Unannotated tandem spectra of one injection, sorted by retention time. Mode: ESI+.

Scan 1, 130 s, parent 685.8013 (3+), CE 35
m/z 173.457 | relInt 785
m/z 177.111 | relInt 999
m/z 221.137 | relInt 526
m/z 354.603 | relInt 347
m/z 386.618 | relInt 407
m/z 655.080 | relInt 347
m/z 810.138 | relInt 396
m/z 828.741 | relInt 348
m/z 1418.531 | relInt 379
m/z 1473.580 | relInt 413

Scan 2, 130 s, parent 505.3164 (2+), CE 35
m/z 121.064 | relInt 999
m/z 133.085 | relInt 635
m/z 147.080 | relInt 95
m/z 165.090 | relInt 452
m/z 177.111 | relInt 292
m/z 199.124 | relInt 85
m/z 209.116 | relInt 218
m/z 221.137 | relInt 174
m/z 772.465 | relInt 75
m/z 816.493 | relInt 86

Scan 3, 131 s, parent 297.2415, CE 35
m/z 69.070 | relInt 532
m/z 70.065 | relInt 595
m/z 81.069 | relInt 999
m/z 86.885 | relInt 488
m/z 93.867 | relInt 476
m/z 95.085 | relInt 593
m/z 98.095 | relInt 502
m/z 118.947 | relInt 553
m/z 232.065 | relInt 499
m/z 244.971 | relInt 533

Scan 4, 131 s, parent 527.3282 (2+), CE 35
m/z 121.064 | relInt 999
m/z 133.085 | relInt 672
m/z 147.080 | relInt 86
m/z 165.090 | relInt 385
m/z 173.462 | relInt 292
m/z 177.111 | relInt 294
m/z 199.124 | relInt 93
m/z 209.116 | relInt 169
m/z 221.137 | relInt 173
m/z 283.174 | relInt 85

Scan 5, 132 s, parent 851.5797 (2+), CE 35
m/z 173.456 | relInt 999
m/z 173.466 | relInt 708
m/z 182.725 | relInt 116
m/z 224.789 | relInt 117
m/z 233.129 | relInt 115
m/z 355.068 | relInt 119
m/z 829.698 | relInt 135
m/z 851.577 | relInt 125
m/z 1401.027 | relInt 119
m/z 1568.640 | relInt 118

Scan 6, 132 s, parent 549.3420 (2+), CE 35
m/z 121.064 | relInt 689
m/z 133.085 | relInt 999
m/z 165.090 | relInt 296
m/z 177.111 | relInt 483
m/z 199.125 | relInt 185
m/z 209.116 | relInt 107
m/z 221.137 | relInt 278
m/z 243.150 | relInt 105
m/z 406.248 | relInt 142
m/z 860.516 | relInt 102

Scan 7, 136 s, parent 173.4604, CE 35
m/z 56.118 | relInt 168
m/z 57.181 | relInt 198
m/z 71.199 | relInt 156
m/z 79.164 | relInt 152
m/z 158.207 | relInt 151
m/z 160.368 | relInt 150
m/z 170.427 | relInt 156
m/z 173.457 | relInt 999

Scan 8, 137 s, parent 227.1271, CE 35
m/z 55.054 | relInt 330
m/z 70.065 | relInt 296
m/z 72.080 | relInt 372
m/z 82.065 | relInt 385
m/z 100.112 | relInt 698
m/z 115.107 | relInt 302
m/z 128.070 | relInt 937
m/z 139.058 | relInt 536
m/z 153.138 | relInt 415
m/z 181.133 | relInt 999

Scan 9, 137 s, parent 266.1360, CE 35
m/z 72.080 | relInt 355
m/z 89.962 | relInt 316
m/z 133.825 | relInt 294
m/z 141.065 | relInt 560
m/z 190.185 | relInt 309
m/z 266.136 | relInt 999

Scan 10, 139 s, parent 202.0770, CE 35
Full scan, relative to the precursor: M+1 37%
m/z 65.956 | relInt 32
m/z 119.085 | relInt 33
m/z 120.891 | relInt 30
m/z 125.982 | relInt 36
m/z 202.077 | relInt 999

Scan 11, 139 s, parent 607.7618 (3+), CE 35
m/z 173.459 | relInt 999
m/z 177.111 | relInt 633
m/z 221.137 | relInt 429
m/z 304.030 | relInt 218
m/z 491.535 | relInt 214
m/z 506.104 | relInt 197
m/z 591.358 | relInt 379
m/z 975.336 | relInt 240
m/z 1043.208 | relInt 230
m/z 1645.670 | relInt 215

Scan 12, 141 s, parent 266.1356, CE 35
m/z 248.127 | relInt 561
m/z 254.187 | relInt 523
m/z 259.967 | relInt 556
m/z 266.134 | relInt 999

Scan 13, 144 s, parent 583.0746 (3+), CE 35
m/z 147.340 | relInt 535
m/z 147.349 | relInt 618
m/z 147.358 | relInt 903
m/z 147.366 | relInt 697
m/z 173.458 | relInt 780
m/z 177.111 | relInt 999
m/z 221.137 | relInt 732
m/z 294.857 | relInt 453
m/z 1106.993 | relInt 534
m/z 1580.781 | relInt 503

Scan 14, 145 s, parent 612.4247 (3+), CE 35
m/z 173.458 | relInt 999
m/z 173.466 | relInt 556
m/z 177.111 | relInt 832
m/z 399.347 | relInt 348
m/z 402.530 | relInt 451
m/z 494.190 | relInt 366
m/z 595.473 | relInt 659
m/z 926.173 | relInt 367
m/z 975.461 | relInt 355
m/z 1614.339 | relInt 366

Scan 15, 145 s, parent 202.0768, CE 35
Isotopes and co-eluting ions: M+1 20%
m/z 147.336 | relInt 49
m/z 147.345 | relInt 48
m/z 147.354 | relInt 94
m/z 147.364 | relInt 45
m/z 147.373 | relInt 51
m/z 147.392 | relInt 41
m/z 173.458 | relInt 61
m/z 173.465 | relInt 33
m/z 186.681 | relInt 33
m/z 202.077 | relInt 999

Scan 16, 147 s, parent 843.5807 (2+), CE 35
m/z 173.459 | relInt 999
m/z 201.787 | relInt 70
m/z 248.288 | relInt 71
m/z 325.508 | relInt 73
m/z 385.973 | relInt 66
m/z 856.641 | relInt 74
m/z 946.359 | relInt 72
m/z 1085.868 | relInt 92
m/z 1125.862 | relInt 77
m/z 1571.891 | relInt 81

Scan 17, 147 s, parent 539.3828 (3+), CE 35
m/z 173.463 | relInt 999
m/z 177.111 | relInt 208
m/z 221.137 | relInt 190
m/z 285.066 | relInt 154
m/z 569.872 | relInt 153
m/z 852.811 | relInt 144
m/z 921.630 | relInt 159
m/z 931.056 | relInt 171
m/z 1207.444 | relInt 165
m/z 1531.791 | relInt 155

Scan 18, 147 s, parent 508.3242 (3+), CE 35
m/z 133.085 | relInt 871
m/z 147.344 | relInt 325
m/z 147.353 | relInt 322
m/z 147.362 | relInt 423
m/z 173.457 | relInt 380
m/z 173.464 | relInt 384
m/z 177.111 | relInt 513
m/z 221.138 | relInt 507
m/z 482.475 | relInt 300
m/z 491.429 | relInt 999

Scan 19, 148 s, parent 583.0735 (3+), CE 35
m/z 147.338 | relInt 518
m/z 147.346 | relInt 602
m/z 147.356 | relInt 857
m/z 147.364 | relInt 999
m/z 173.463 | relInt 566
m/z 177.111 | relInt 838
m/z 495.450 | relInt 558
m/z 830.013 | relInt 502
m/z 1053.926 | relInt 552
m/z 1209.012 | relInt 563

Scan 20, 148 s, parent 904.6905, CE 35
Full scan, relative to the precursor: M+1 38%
m/z 174.053 | relInt 609
m/z 253.959 | relInt 672
m/z 329.740 | relInt 631
m/z 333.681 | relInt 718
m/z 416.398 | relInt 733
m/z 453.910 | relInt 741
m/z 492.695 | relInt 735
m/z 550.891 | relInt 824
m/z 830.982 | relInt 900
m/z 888.664 | relInt 999

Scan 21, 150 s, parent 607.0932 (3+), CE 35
m/z 147.345 | relInt 516
m/z 147.353 | relInt 797
m/z 147.363 | relInt 784
m/z 147.371 | relInt 578
m/z 173.459 | relInt 954
m/z 177.112 | relInt 826
m/z 221.137 | relInt 523
m/z 567.055 | relInt 559
m/z 591.355 | relInt 999
m/z 749.595 | relInt 488

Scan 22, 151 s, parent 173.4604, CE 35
m/z 55.054 | relInt 659
m/z 57.894 | relInt 578
m/z 70.065 | relInt 710
m/z 100.075 | relInt 963
m/z 128.070 | relInt 999
m/z 128.106 | relInt 739

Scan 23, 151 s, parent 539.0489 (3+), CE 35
m/z 173.458 | relInt 999
m/z 177.111 | relInt 156
m/z 221.138 | relInt 128
m/z 271.731 | relInt 132
m/z 305.510 | relInt 123
m/z 387.063 | relInt 134
m/z 805.080 | relInt 123
m/z 918.291 | relInt 131
m/z 1281.212 | relInt 135
m/z 1430.764 | relInt 125

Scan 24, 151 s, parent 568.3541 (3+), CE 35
m/z 173.455 | relInt 841
m/z 173.465 | relInt 999
m/z 177.111 | relInt 246
m/z 221.137 | relInt 153
m/z 358.415 | relInt 148
m/z 368.474 | relInt 158
m/z 507.271 | relInt 150
m/z 551.453 | relInt 209
m/z 1015.584 | relInt 157
m/z 1485.532 | relInt 160

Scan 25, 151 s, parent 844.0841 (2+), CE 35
m/z 147.351 | relInt 869
m/z 147.359 | relInt 904
m/z 147.367 | relInt 647
m/z 173.461 | relInt 999
m/z 177.111 | relInt 662
m/z 324.917 | relInt 577
m/z 815.087 | relInt 625
m/z 844.083 | relInt 810
m/z 1197.959 | relInt 614
m/z 1475.088 | relInt 602

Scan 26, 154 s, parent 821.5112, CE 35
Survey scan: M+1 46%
m/z 199.143 | relInt 409
m/z 227.138 | relInt 362
m/z 255.133 | relInt 651
m/z 326.206 | relInt 529
m/z 368.218 | relInt 505
m/z 453.270 | relInt 389
m/z 467.285 | relInt 999
m/z 566.352 | relInt 383
m/z 651.406 | relInt 719
m/z 736.458 | relInt 690

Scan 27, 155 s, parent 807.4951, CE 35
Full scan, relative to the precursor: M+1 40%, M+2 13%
m/z 199.143 | relInt 357
m/z 227.138 | relInt 400
m/z 255.133 | relInt 399
m/z 312.191 | relInt 589
m/z 368.218 | relInt 287
m/z 453.270 | relInt 999
m/z 552.338 | relInt 396
m/z 637.390 | relInt 879
m/z 722.443 | relInt 874
m/z 807.495 | relInt 239

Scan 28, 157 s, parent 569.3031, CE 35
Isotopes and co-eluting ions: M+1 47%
m/z 296.146 | relInt 999

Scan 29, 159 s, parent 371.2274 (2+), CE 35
m/z 89.059 | relInt 999
m/z 133.085 | relInt 931
m/z 147.362 | relInt 125
m/z 147.371 | relInt 161
m/z 173.462 | relInt 182
m/z 177.111 | relInt 292
m/z 183.075 | relInt 298
m/z 211.107 | relInt 260
m/z 254.149 | relInt 261
m/z 371.229 | relInt 169

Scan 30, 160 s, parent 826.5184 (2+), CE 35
m/z 227.138 | relInt 324
m/z 255.133 | relInt 240
m/z 326.206 | relInt 999
m/z 368.217 | relInt 338
m/z 411.259 | relInt 837
m/z 467.285 | relInt 583
m/z 651.405 | relInt 401
m/z 722.441 | relInt 735
m/z 736.457 | relInt 358
m/z 821.508 | relInt 721

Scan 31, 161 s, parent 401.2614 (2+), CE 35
m/z 87.044 | relInt 115
m/z 89.059 | relInt 999
m/z 133.085 | relInt 929
m/z 173.455 | relInt 234
m/z 173.464 | relInt 371
m/z 177.111 | relInt 435
m/z 199.125 | relInt 184
m/z 221.137 | relInt 256
m/z 547.331 | relInt 133
m/z 591.356 | relInt 107

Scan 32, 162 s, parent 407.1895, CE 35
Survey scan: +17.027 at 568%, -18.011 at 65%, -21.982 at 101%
m/z 69.011 | relInt 412
m/z 71.979 | relInt 399
m/z 96.940 | relInt 414
m/z 125.946 | relInt 397
m/z 172.918 | relInt 369
m/z 309.358 | relInt 367
m/z 314.025 | relInt 406
m/z 336.216 | relInt 432
m/z 378.970 | relInt 363
m/z 407.189 | relInt 999

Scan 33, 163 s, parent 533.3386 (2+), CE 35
m/z 131.070 | relInt 71
m/z 133.085 | relInt 999
m/z 173.461 | relInt 92
m/z 177.111 | relInt 415
m/z 199.124 | relInt 172
m/z 221.137 | relInt 268
m/z 243.150 | relInt 99
m/z 784.489 | relInt 92
m/z 828.508 | relInt 79
m/z 855.506 | relInt 72

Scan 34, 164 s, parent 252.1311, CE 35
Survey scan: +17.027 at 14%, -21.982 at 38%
m/z 59.049 | relInt 92
m/z 59.927 | relInt 77
m/z 70.065 | relInt 83
m/z 99.129 | relInt 85
m/z 123.884 | relInt 75
m/z 211.244 | relInt 80
m/z 211.826 | relInt 75
m/z 234.075 | relInt 97
m/z 234.148 | relInt 73
m/z 252.131 | relInt 999

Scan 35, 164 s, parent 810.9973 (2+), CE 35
m/z 173.460 | relInt 311
m/z 227.138 | relInt 450
m/z 326.206 | relInt 967
m/z 411.260 | relInt 999
m/z 453.270 | relInt 607
m/z 637.389 | relInt 324
m/z 722.441 | relInt 519
m/z 723.445 | relInt 383
m/z 807.493 | relInt 376
m/z 808.497 | relInt 293

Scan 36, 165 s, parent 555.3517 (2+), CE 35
m/z 133.085 | relInt 999
m/z 173.457 | relInt 294
m/z 177.111 | relInt 509
m/z 199.124 | relInt 131
m/z 221.137 | relInt 347
m/z 243.150 | relInt 93
m/z 309.189 | relInt 97
m/z 353.216 | relInt 101
m/z 547.339 | relInt 92
m/z 872.541 | relInt 115

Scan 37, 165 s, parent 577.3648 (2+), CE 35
m/z 131.070 | relInt 80
m/z 133.085 | relInt 999
m/z 134.089 | relInt 125
m/z 173.465 | relInt 74
m/z 177.111 | relInt 392
m/z 199.125 | relInt 137
m/z 221.138 | relInt 226
m/z 265.163 | relInt 86
m/z 353.217 | relInt 73
m/z 569.354 | relInt 96

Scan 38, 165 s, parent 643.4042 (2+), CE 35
m/z 117.090 | relInt 64
m/z 131.070 | relInt 74
m/z 133.085 | relInt 999
m/z 177.111 | relInt 405
m/z 199.124 | relInt 83
m/z 221.137 | relInt 225
m/z 283.175 | relInt 70
m/z 635.392 | relInt 94
m/z 960.591 | relInt 71
m/z 1048.634 | relInt 67

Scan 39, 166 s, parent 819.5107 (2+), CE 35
m/z 147.361 | relInt 470
m/z 227.138 | relInt 474
m/z 326.207 | relInt 999
m/z 411.258 | relInt 507
m/z 412.262 | relInt 615
m/z 453.270 | relInt 501
m/z 722.439 | relInt 482
m/z 723.443 | relInt 580
m/z 809.499 | relInt 564
m/z 821.583 | relInt 820

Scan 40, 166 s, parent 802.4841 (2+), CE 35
m/z 158.961 | relInt 74
m/z 173.460 | relInt 999
m/z 255.135 | relInt 75
m/z 326.206 | relInt 177
m/z 411.259 | relInt 256
m/z 453.271 | relInt 171
m/z 722.442 | relInt 200
m/z 759.298 | relInt 79
m/z 1296.121 | relInt 80
m/z 1364.095 | relInt 75

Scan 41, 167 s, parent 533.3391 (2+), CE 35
m/z 133.085 | relInt 999
m/z 173.464 | relInt 226
m/z 177.111 | relInt 504
m/z 199.125 | relInt 217
m/z 221.137 | relInt 241
m/z 243.150 | relInt 107
m/z 283.174 | relInt 118
m/z 524.826 | relInt 131
m/z 759.122 | relInt 103
m/z 872.535 | relInt 121

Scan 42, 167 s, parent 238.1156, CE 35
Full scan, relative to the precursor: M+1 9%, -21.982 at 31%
m/z 70.065 | relInt 42
m/z 210.123 | relInt 62
m/z 212.799 | relInt 43
m/z 238.115 | relInt 999

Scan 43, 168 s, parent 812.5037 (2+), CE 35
m/z 227.138 | relInt 382
m/z 312.190 | relInt 488
m/z 326.206 | relInt 825
m/z 411.259 | relInt 999
m/z 439.254 | relInt 618
m/z 623.373 | relInt 589
m/z 708.426 | relInt 755
m/z 722.441 | relInt 722
m/z 793.478 | relInt 746
m/z 807.493 | relInt 497

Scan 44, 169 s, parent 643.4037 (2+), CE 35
m/z 133.085 | relInt 999
m/z 173.456 | relInt 149
m/z 173.465 | relInt 176
m/z 177.111 | relInt 496
m/z 199.124 | relInt 237
m/z 207.638 | relInt 135
m/z 221.137 | relInt 501
m/z 265.163 | relInt 164
m/z 309.189 | relInt 147
m/z 916.567 | relInt 139

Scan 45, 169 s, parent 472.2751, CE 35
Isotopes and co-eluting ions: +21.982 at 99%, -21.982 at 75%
m/z 70.065 | relInt 342
m/z 76.110 | relInt 281
m/z 86.096 | relInt 999
m/z 137.078 | relInt 324
m/z 140.069 | relInt 372
m/z 149.925 | relInt 331
m/z 153.084 | relInt 318
m/z 271.954 | relInt 337
m/z 276.240 | relInt 309
m/z 320.736 | relInt 348

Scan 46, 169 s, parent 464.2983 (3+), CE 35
m/z 131.069 | relInt 78
m/z 133.085 | relInt 999
m/z 147.354 | relInt 75
m/z 155.098 | relInt 126
m/z 173.463 | relInt 74
m/z 177.111 | relInt 525
m/z 199.124 | relInt 194
m/z 221.137 | relInt 287
m/z 243.150 | relInt 110
m/z 447.404 | relInt 189

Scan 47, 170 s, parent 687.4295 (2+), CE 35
m/z 133.085 | relInt 753
m/z 173.455 | relInt 598
m/z 173.464 | relInt 999
m/z 177.112 | relInt 287
m/z 235.780 | relInt 123
m/z 419.303 | relInt 154
m/z 560.522 | relInt 151
m/z 739.604 | relInt 138
m/z 776.138 | relInt 136
m/z 1183.903 | relInt 149

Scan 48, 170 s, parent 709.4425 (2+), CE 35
m/z 133.085 | relInt 643
m/z 173.462 | relInt 999
m/z 177.111 | relInt 242
m/z 221.137 | relInt 103
m/z 230.286 | relInt 91
m/z 344.204 | relInt 99
m/z 629.935 | relInt 114
m/z 1048.922 | relInt 114
m/z 1273.880 | relInt 91
m/z 1417.607 | relInt 98

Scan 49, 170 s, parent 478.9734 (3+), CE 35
m/z 133.085 | relInt 717
m/z 173.453 | relInt 167
m/z 173.462 | relInt 999
m/z 177.111 | relInt 249
m/z 213.286 | relInt 91
m/z 221.138 | relInt 369
m/z 330.211 | relInt 96
m/z 523.147 | relInt 93
m/z 775.409 | relInt 110
m/z 1039.829 | relInt 94

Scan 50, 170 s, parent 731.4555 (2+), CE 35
m/z 133.085 | relInt 999
m/z 143.900 | relInt 146
m/z 173.460 | relInt 756
m/z 173.850 | relInt 155
m/z 212.470 | relInt 147
m/z 219.498 | relInt 154
m/z 306.045 | relInt 200
m/z 336.845 | relInt 155
m/z 390.638 | relInt 150
m/z 403.879 | relInt 196

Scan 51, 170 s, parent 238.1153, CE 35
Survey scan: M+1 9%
m/z 77.928 | relInt 38
m/z 112.057 | relInt 40
m/z 126.831 | relInt 39
m/z 191.068 | relInt 40
m/z 238.115 | relInt 999

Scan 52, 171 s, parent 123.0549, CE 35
m/z 66.033 | relInt 220
m/z 73.020 | relInt 182
m/z 80.049 | relInt 683
m/z 86.090 | relInt 191
m/z 93.044 | relInt 311
m/z 94.028 | relInt 512
m/z 95.051 | relInt 258
m/z 96.044 | relInt 253
m/z 123.055 | relInt 999

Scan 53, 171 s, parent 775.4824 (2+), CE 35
m/z 131.070 | relInt 97
m/z 133.085 | relInt 999
m/z 173.454 | relInt 156
m/z 173.464 | relInt 443
m/z 177.111 | relInt 396
m/z 199.627 | relInt 87
m/z 221.138 | relInt 286
m/z 767.972 | relInt 115
m/z 1093.675 | relInt 97
m/z 1493.853 | relInt 98

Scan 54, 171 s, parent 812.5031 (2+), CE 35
m/z 326.206 | relInt 999
m/z 411.259 | relInt 840
m/z 439.254 | relInt 413
m/z 453.270 | relInt 589
m/z 623.374 | relInt 400
m/z 637.389 | relInt 434
m/z 708.426 | relInt 758
m/z 722.442 | relInt 553
m/z 793.479 | relInt 439
m/z 807.494 | relInt 765

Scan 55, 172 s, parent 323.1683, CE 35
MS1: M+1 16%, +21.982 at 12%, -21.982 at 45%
m/z 70.065 | relInt 68
m/z 98.059 | relInt 66
m/z 126.054 | relInt 61
m/z 127.086 | relInt 71
m/z 169.097 | relInt 32
m/z 172.144 | relInt 20
m/z 197.091 | relInt 61
m/z 272.076 | relInt 26
m/z 305.158 | relInt 23
m/z 323.168 | relInt 999

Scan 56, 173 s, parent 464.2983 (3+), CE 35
m/z 133.085 | relInt 960
m/z 173.460 | relInt 631
m/z 177.111 | relInt 444
m/z 195.122 | relInt 232
m/z 199.124 | relInt 256
m/z 211.265 | relInt 182
m/z 221.137 | relInt 333
m/z 279.660 | relInt 196
m/z 447.403 | relInt 999
m/z 575.986 | relInt 190

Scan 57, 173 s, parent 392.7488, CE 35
m/z 89.059 | relInt 999
m/z 148.153 | relInt 596
m/z 214.944 | relInt 642
m/z 225.230 | relInt 780
m/z 239.795 | relInt 669

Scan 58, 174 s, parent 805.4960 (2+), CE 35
m/z 227.138 | relInt 490
m/z 312.191 | relInt 565
m/z 326.206 | relInt 734
m/z 354.202 | relInt 335
m/z 411.259 | relInt 921
m/z 439.254 | relInt 720
m/z 538.321 | relInt 309
m/z 623.374 | relInt 688
m/z 708.426 | relInt 999
m/z 793.478 | relInt 880

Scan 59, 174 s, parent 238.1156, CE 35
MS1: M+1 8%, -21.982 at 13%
m/z 64.086 | relInt 55
m/z 70.976 | relInt 51
m/z 84.047 | relInt 53
m/z 91.117 | relInt 50
m/z 112.039 | relInt 54
m/z 136.164 | relInt 66
m/z 142.049 | relInt 70
m/z 203.142 | relInt 61
m/z 238.115 | relInt 999

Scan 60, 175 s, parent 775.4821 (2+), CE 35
m/z 131.070 | relInt 146
m/z 133.085 | relInt 999
m/z 147.353 | relInt 115
m/z 147.372 | relInt 123
m/z 173.460 | relInt 197
m/z 177.111 | relInt 393
m/z 199.124 | relInt 116
m/z 221.137 | relInt 238
m/z 397.242 | relInt 114
m/z 767.471 | relInt 138

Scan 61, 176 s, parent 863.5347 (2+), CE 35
m/z 147.357 | relInt 328
m/z 147.366 | relInt 263
m/z 147.375 | relInt 254
m/z 173.458 | relInt 272
m/z 177.111 | relInt 999
m/z 199.125 | relInt 342
m/z 221.137 | relInt 582
m/z 283.174 | relInt 276
m/z 309.190 | relInt 260
m/z 855.519 | relInt 429

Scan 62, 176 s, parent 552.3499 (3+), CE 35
m/z 173.454 | relInt 274
m/z 173.463 | relInt 999
m/z 177.112 | relInt 433
m/z 192.503 | relInt 127
m/z 213.939 | relInt 130
m/z 221.137 | relInt 218
m/z 245.719 | relInt 143
m/z 479.851 | relInt 135
m/z 749.814 | relInt 131
m/z 825.862 | relInt 146

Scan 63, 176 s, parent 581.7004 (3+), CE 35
m/z 155.098 | relInt 145
m/z 173.457 | relInt 999
m/z 173.466 | relInt 243
m/z 177.111 | relInt 648
m/z 221.138 | relInt 362
m/z 243.150 | relInt 205
m/z 767.464 | relInt 204
m/z 916.556 | relInt 163
m/z 1249.198 | relInt 141
m/z 1522.381 | relInt 155

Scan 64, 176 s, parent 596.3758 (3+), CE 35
m/z 155.098 | relInt 115
m/z 173.459 | relInt 999
m/z 177.111 | relInt 487
m/z 199.124 | relInt 171
m/z 221.138 | relInt 342
m/z 243.151 | relInt 144
m/z 353.216 | relInt 115
m/z 579.478 | relInt 104
m/z 723.430 | relInt 100
m/z 731.962 | relInt 107

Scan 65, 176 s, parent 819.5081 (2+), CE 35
m/z 147.358 | relInt 999
m/z 147.367 | relInt 754
m/z 147.375 | relInt 698
m/z 173.463 | relInt 852
m/z 177.112 | relInt 925
m/z 199.124 | relInt 785
m/z 221.137 | relInt 617
m/z 503.093 | relInt 647
m/z 512.257 | relInt 586
m/z 683.930 | relInt 658

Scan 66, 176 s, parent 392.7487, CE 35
m/z 89.059 | relInt 999
m/z 124.895 | relInt 702
m/z 132.163 | relInt 630

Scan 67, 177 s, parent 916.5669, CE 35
m/z 101.937 | relInt 497
m/z 107.007 | relInt 564
m/z 155.162 | relInt 758
m/z 306.770 | relInt 803
m/z 324.164 | relInt 850
m/z 361.406 | relInt 892
m/z 386.179 | relInt 731
m/z 560.493 | relInt 961
m/z 685.443 | relInt 999

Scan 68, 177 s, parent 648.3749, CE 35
m/z 89.059 | relInt 969
m/z 116.009 | relInt 999
m/z 126.130 | relInt 831
m/z 165.080 | relInt 837
m/z 208.843 | relInt 888
m/z 262.210 | relInt 876
m/z 268.961 | relInt 768
m/z 413.765 | relInt 782

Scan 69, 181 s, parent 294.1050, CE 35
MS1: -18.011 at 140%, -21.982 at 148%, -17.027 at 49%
m/z 62.009 | relInt 595
m/z 64.046 | relInt 603
m/z 91.104 | relInt 624
m/z 120.080 | relInt 776
m/z 122.990 | relInt 549
m/z 224.102 | relInt 629
m/z 227.267 | relInt 664
m/z 294.106 | relInt 999

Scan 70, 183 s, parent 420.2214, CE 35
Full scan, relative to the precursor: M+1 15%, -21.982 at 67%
m/z 71.085 | relInt 18
m/z 89.059 | relInt 19
m/z 91.048 | relInt 14
m/z 133.085 | relInt 14
m/z 149.023 | relInt 24
m/z 236.136 | relInt 32
m/z 295.151 | relInt 14
m/z 375.199 | relInt 48
m/z 402.210 | relInt 45
m/z 420.221 | relInt 999

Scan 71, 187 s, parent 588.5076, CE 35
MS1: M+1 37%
m/z 570.497 | relInt 19
m/z 588.507 | relInt 999

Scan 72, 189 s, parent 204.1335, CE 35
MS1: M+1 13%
m/z 59.930 | relInt 296
m/z 84.044 | relInt 498
m/z 98.060 | relInt 491
m/z 116.951 | relInt 999
m/z 126.054 | relInt 354
m/z 138.054 | relInt 379
m/z 180.954 | relInt 435
m/z 188.106 | relInt 331
m/z 189.115 | relInt 280
m/z 204.137 | relInt 919

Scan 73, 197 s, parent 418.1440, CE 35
m/z 71.969 | relInt 715
m/z 97.937 | relInt 756
m/z 98.056 | relInt 999
m/z 281.797 | relInt 803

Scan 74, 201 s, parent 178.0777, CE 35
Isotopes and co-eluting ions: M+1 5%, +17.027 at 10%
m/z 50.973 | relInt 379
m/z 88.021 | relInt 999
m/z 95.093 | relInt 360
m/z 133.050 | relInt 613
m/z 149.052 | relInt 410

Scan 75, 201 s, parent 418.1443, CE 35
m/z 73.926 | relInt 823
m/z 102.898 | relInt 999
m/z 126.965 | relInt 847
m/z 127.854 | relInt 849
m/z 217.907 | relInt 817

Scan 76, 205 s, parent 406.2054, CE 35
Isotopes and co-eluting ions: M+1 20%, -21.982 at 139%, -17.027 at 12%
m/z 65.009 | relInt 46
m/z 158.117 | relInt 43
m/z 208.105 | relInt 58
m/z 217.864 | relInt 43
m/z 269.294 | relInt 42
m/z 298.936 | relInt 38
m/z 304.115 | relInt 48
m/z 305.832 | relInt 40
m/z 388.195 | relInt 81
m/z 406.205 | relInt 999

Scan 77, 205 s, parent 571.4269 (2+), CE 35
m/z 133.085 | relInt 999
m/z 173.463 | relInt 993
m/z 177.111 | relInt 316
m/z 221.137 | relInt 315
m/z 324.794 | relInt 151
m/z 361.300 | relInt 161
m/z 451.996 | relInt 158
m/z 485.796 | relInt 160
m/z 523.454 | relInt 158
m/z 563.412 | relInt 183

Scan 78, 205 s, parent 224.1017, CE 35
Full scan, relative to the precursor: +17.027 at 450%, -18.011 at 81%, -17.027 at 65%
m/z 55.461 | relInt 556
m/z 71.218 | relInt 549
m/z 73.936 | relInt 648
m/z 82.516 | relInt 632
m/z 93.606 | relInt 699
m/z 95.766 | relInt 539
m/z 115.449 | relInt 559
m/z 138.996 | relInt 541
m/z 143.536 | relInt 541
m/z 173.458 | relInt 999

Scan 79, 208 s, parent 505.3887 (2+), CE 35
m/z 133.085 | relInt 999
m/z 173.458 | relInt 415
m/z 173.465 | relInt 210
m/z 177.111 | relInt 478
m/z 199.124 | relInt 198
m/z 221.137 | relInt 284
m/z 273.482 | relInt 205
m/z 362.222 | relInt 498
m/z 503.305 | relInt 264
m/z 840.379 | relInt 198

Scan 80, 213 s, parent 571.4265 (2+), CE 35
m/z 133.085 | relInt 687
m/z 173.455 | relInt 815
m/z 173.465 | relInt 999
m/z 177.112 | relInt 383
m/z 221.138 | relInt 455
m/z 296.161 | relInt 226
m/z 376.919 | relInt 242
m/z 400.492 | relInt 253
m/z 454.860 | relInt 260
m/z 864.666 | relInt 240

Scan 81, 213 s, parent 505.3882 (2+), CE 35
m/z 133.085 | relInt 999
m/z 147.354 | relInt 299
m/z 147.364 | relInt 353
m/z 173.457 | relInt 430
m/z 177.111 | relInt 696
m/z 199.125 | relInt 440
m/z 221.138 | relInt 419
m/z 362.222 | relInt 648
m/z 591.359 | relInt 314
m/z 652.808 | relInt 290

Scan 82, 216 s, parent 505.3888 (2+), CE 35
m/z 133.085 | relInt 999
m/z 136.075 | relInt 378
m/z 147.346 | relInt 222
m/z 147.355 | relInt 293
m/z 147.365 | relInt 300
m/z 173.461 | relInt 427
m/z 177.111 | relInt 296
m/z 221.138 | relInt 404
m/z 261.980 | relInt 218
m/z 362.222 | relInt 376

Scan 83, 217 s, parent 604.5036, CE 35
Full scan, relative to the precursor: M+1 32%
m/z 89.059 | relInt 9
m/z 139.820 | relInt 7
m/z 140.852 | relInt 6
m/z 320.284 | relInt 6
m/z 346.225 | relInt 8
m/z 384.831 | relInt 6
m/z 465.381 | relInt 7
m/z 544.469 | relInt 12
m/z 586.493 | relInt 23
m/z 604.502 | relInt 999

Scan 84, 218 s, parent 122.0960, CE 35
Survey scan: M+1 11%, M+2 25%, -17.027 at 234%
m/z 79.054 | relInt 126
m/z 81.044 | relInt 34
m/z 82.052 | relInt 38
m/z 95.049 | relInt 154
m/z 103.054 | relInt 115
m/z 105.044 | relInt 31
m/z 105.069 | relInt 999
m/z 122.096 | relInt 37

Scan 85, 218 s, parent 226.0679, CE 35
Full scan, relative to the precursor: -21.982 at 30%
m/z 70.065 | relInt 113
m/z 70.923 | relInt 118
m/z 136.014 | relInt 103
m/z 161.933 | relInt 126
m/z 226.068 | relInt 999

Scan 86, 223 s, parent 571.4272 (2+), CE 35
m/z 133.085 | relInt 999
m/z 147.338 | relInt 175
m/z 147.348 | relInt 204
m/z 147.358 | relInt 317
m/z 147.367 | relInt 275
m/z 163.648 | relInt 181
m/z 173.459 | relInt 401
m/z 177.111 | relInt 709
m/z 260.695 | relInt 195
m/z 563.918 | relInt 218

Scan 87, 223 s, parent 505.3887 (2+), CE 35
m/z 133.085 | relInt 776
m/z 173.458 | relInt 999
m/z 177.111 | relInt 520
m/z 221.138 | relInt 312
m/z 264.113 | relInt 225
m/z 341.339 | relInt 196
m/z 362.222 | relInt 461
m/z 390.957 | relInt 195
m/z 456.551 | relInt 220
m/z 696.435 | relInt 225

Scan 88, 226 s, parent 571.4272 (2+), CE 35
m/z 133.085 | relInt 999
m/z 173.461 | relInt 692
m/z 177.111 | relInt 263
m/z 198.201 | relInt 152
m/z 221.137 | relInt 172
m/z 316.004 | relInt 160
m/z 347.207 | relInt 154
m/z 351.928 | relInt 166
m/z 371.226 | relInt 177
m/z 1072.767 | relInt 205

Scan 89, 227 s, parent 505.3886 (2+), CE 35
m/z 133.085 | relInt 999
m/z 147.351 | relInt 236
m/z 147.361 | relInt 291
m/z 147.370 | relInt 245
m/z 173.458 | relInt 246
m/z 177.111 | relInt 299
m/z 362.219 | relInt 243
m/z 362.723 | relInt 197
m/z 591.360 | relInt 184
m/z 606.447 | relInt 186

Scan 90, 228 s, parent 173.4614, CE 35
m/z 55.054 | relInt 774
m/z 70.065 | relInt 687
m/z 72.080 | relInt 999
m/z 92.900 | relInt 600
m/z 115.075 | relInt 640
m/z 135.099 | relInt 574
m/z 147.060 | relInt 591

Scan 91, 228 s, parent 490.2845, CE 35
m/z 89.059 | relInt 999
m/z 144.866 | relInt 539
m/z 146.889 | relInt 553
m/z 413.670 | relInt 581
m/z 477.278 | relInt 639

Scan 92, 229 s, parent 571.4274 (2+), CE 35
m/z 133.085 | relInt 999
m/z 173.458 | relInt 565
m/z 177.111 | relInt 655
m/z 221.138 | relInt 222
m/z 312.189 | relInt 155
m/z 329.862 | relInt 167
m/z 486.914 | relInt 159
m/z 905.692 | relInt 182
m/z 945.094 | relInt 170
m/z 1121.048 | relInt 194

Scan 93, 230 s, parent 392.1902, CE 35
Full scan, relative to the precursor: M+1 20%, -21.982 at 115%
m/z 66.060 | relInt 17
m/z 88.042 | relInt 17
m/z 151.095 | relInt 23
m/z 208.105 | relInt 37
m/z 214.112 | relInt 18
m/z 255.962 | relInt 20
m/z 265.125 | relInt 24
m/z 347.168 | relInt 44
m/z 374.180 | relInt 24
m/z 392.190 | relInt 999

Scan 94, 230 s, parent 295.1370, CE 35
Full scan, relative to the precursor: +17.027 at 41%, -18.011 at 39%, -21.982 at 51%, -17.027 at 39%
m/z 84.035 | relInt 309
m/z 96.052 | relInt 243
m/z 145.873 | relInt 252
m/z 162.906 | relInt 240
m/z 295.137 | relInt 999

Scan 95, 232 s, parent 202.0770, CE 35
m/z 57.020 | relInt 35
m/z 113.154 | relInt 34
m/z 123.960 | relInt 32
m/z 202.077 | relInt 999

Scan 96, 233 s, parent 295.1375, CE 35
m/z 58.176 | relInt 169
m/z 60.158 | relInt 158
m/z 105.445 | relInt 187
m/z 137.043 | relInt 212
m/z 168.623 | relInt 159
m/z 173.459 | relInt 999
m/z 184.433 | relInt 171
m/z 285.840 | relInt 197
m/z 295.137 | relInt 400

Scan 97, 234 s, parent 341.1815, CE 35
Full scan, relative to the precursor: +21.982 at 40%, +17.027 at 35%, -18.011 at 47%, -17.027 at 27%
m/z 72.080 | relInt 562
m/z 129.102 | relInt 999
m/z 140.133 | relInt 347
m/z 148.158 | relInt 385

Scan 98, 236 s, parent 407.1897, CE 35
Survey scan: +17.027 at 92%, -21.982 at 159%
m/z 68.024 | relInt 179
m/z 93.034 | relInt 176
m/z 167.022 | relInt 185
m/z 251.040 | relInt 216
m/z 407.190 | relInt 999

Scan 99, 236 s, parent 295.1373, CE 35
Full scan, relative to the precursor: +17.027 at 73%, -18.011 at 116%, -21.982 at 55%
m/z 63.215 | relInt 205
m/z 67.713 | relInt 164
m/z 83.969 | relInt 174
m/z 89.231 | relInt 154
m/z 93.015 | relInt 194
m/z 100.444 | relInt 191
m/z 104.376 | relInt 159
m/z 112.415 | relInt 164
m/z 162.769 | relInt 186
m/z 173.461 | relInt 999

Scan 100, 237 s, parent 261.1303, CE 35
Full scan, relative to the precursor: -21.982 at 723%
m/z 60.047 | relInt 631
m/z 71.890 | relInt 612
m/z 108.866 | relInt 588
m/z 187.041 | relInt 538
m/z 257.956 | relInt 618
m/z 261.130 | relInt 999

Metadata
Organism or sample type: Homo sapiens
MS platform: Obitrap ID-X Tribrid
Run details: method: HILIC, positive ESI, metabolomics; time: 834 days post-mortem; clinical group: deceased body donor; material: tibial bone; decomposition stage: Skeletonised
Data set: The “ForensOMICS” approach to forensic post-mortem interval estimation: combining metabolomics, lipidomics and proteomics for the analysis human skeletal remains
